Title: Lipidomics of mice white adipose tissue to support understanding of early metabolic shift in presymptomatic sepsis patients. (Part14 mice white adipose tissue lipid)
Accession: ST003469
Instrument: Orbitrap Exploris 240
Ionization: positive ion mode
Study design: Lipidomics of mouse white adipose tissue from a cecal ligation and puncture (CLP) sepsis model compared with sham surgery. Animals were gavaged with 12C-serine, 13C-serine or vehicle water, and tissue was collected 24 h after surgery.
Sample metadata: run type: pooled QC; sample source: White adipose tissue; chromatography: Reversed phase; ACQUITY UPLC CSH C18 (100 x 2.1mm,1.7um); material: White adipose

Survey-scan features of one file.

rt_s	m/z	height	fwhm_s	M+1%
34	243.183	4.0e7	3	28
34	384.772	2.7e7	3	43
34	485.358	2.2e7	3	29
34	202.180	5.8e7	3	11
35	316.212	1.1e8	3	18
35	599.390	2.9e7	3	-
35	300.199	1.3e7	4	-
35	300.217	1.2e7	3	-
36	221.111	4.7e8	3	11
37	207.057	1.9e8	7	13
37	238.099	3.6e9	7	14
37	220.089	1.2e8	6	13
37	202.078	5.0e7	7	14
37	203.086	1.1e7	6	-
38	430.243	2.0e7	5	34
43	205.079	9.0e7	3	13
43	471.073	2.0e7	3	25
44	449.349	3.3e7	3	28
44	393.286	1.4e7	3	24
44	376.259	1.2e7	3	20
44	267.001	8.4e6	5	-
45	652.304	9.7e7	4	42
45	415.211	7.4e8	3	27
45	488.301	3.7e8	4	31
45	460.269	2.5e8	5	27
45	432.238	2.3e8	3	26
45	474.285	4.6e7	5	27
45	846.442	3.6e7	3	54
45	281.138	2.0e7	3	17
45	458.253	1.6e7	3	25
45	453.168	1.2e7	4	35
45	295.118	1.1e7	4	18
45	397.201	9.6e6	4	27
47	250.119	2.2e7	3	-
50	355.070	9.8e6	4	31
54	223.064	1.9e7	4	-
65	297.082	2.5e8	4	21
65	223.064	1.8e8	4	-
65	389.112	1.3e8	4	32
65	299.062	1.1e8	4	20
65	371.101	7.7e7	4	32
65	281.051	3.5e7	4	-
65	225.043	2.8e7	4	-
65	224.062	2.3e7	4	9
65	225.060	1.8e7	4	-
65	227.022	8.5e6	4	-
65	355.070	1.7e7	4	27
65	411.094	1.0e7	5	38
65	520.340	9.3e6	6	29
66	434.170	2.1e7	6	35
74	356.389	1.9e7	3	25
81	522.355	9.8e6	4	30
82	496.340	2.7e7	4	28
85	522.204	1.1e7	7	-
86	299.078	5.8e7	5	12
86	509.189	4.8e7	7	-
86	510.186	2.7e7	7	35
86	429.089	2.2e7	4	41
86	467.125	2.2e7	5	21
86	485.112	1.7e7	7	43
86	227.022	1.4e7	5	-
86	529.399	1.2e7	5	33
86	463.131	8.3e8	5	41
86	371.101	4.5e8	5	31
86	297.082	4.0e8	5	-
86	223.064	3.6e8	5	-
86	445.120	3.2e8	5	39
86	480.157	1.9e8	5	39
86	299.062	1.7e8	5	-
86	298.082	7.6e7	5	-
86	355.070	6.5e7	5	27
86	281.051	5.6e7	4	-
86	224.062	4.5e7	5	11
86	225.043	4.5e7	5	-
86	225.060	3.8e7	4	-
86	300.061	3.5e7	5	-
86	202.078	3.4e7	4	13
86	301.058	2.2e7	5	18
86	282.051	1.3e7	4	-
86	248.059	1.2e7	5	-
86	207.032	8.9e6	4	-
88	508.188	1.1e8	7	-
88	501.086	1.3e7	7	-
92	523.097	1.6e7	4	44
92	540.124	1.1e7	4	47
95	355.070	1.8e7	4	30
110	358.368	8.4e6	4	22
113	523.097	2.2e7	3	46
116	524.371	1.6e7	5	30
120	582.207	1.9e8	8	52
120	597.224	9.3e6	8	-
121	202.078	4.9e7	5	-
121	299.062	2.5e7	6	24
121	559.131	1.7e7	6	46
121	281.052	1.5e7	5	19
121	227.022	1.1e7	5	-
121	224.063	1.1e7	5	-
121	503.108	9.3e6	4	46
122	554.176	1.9e9	5	50
122	371.101	1.7e9	6	33
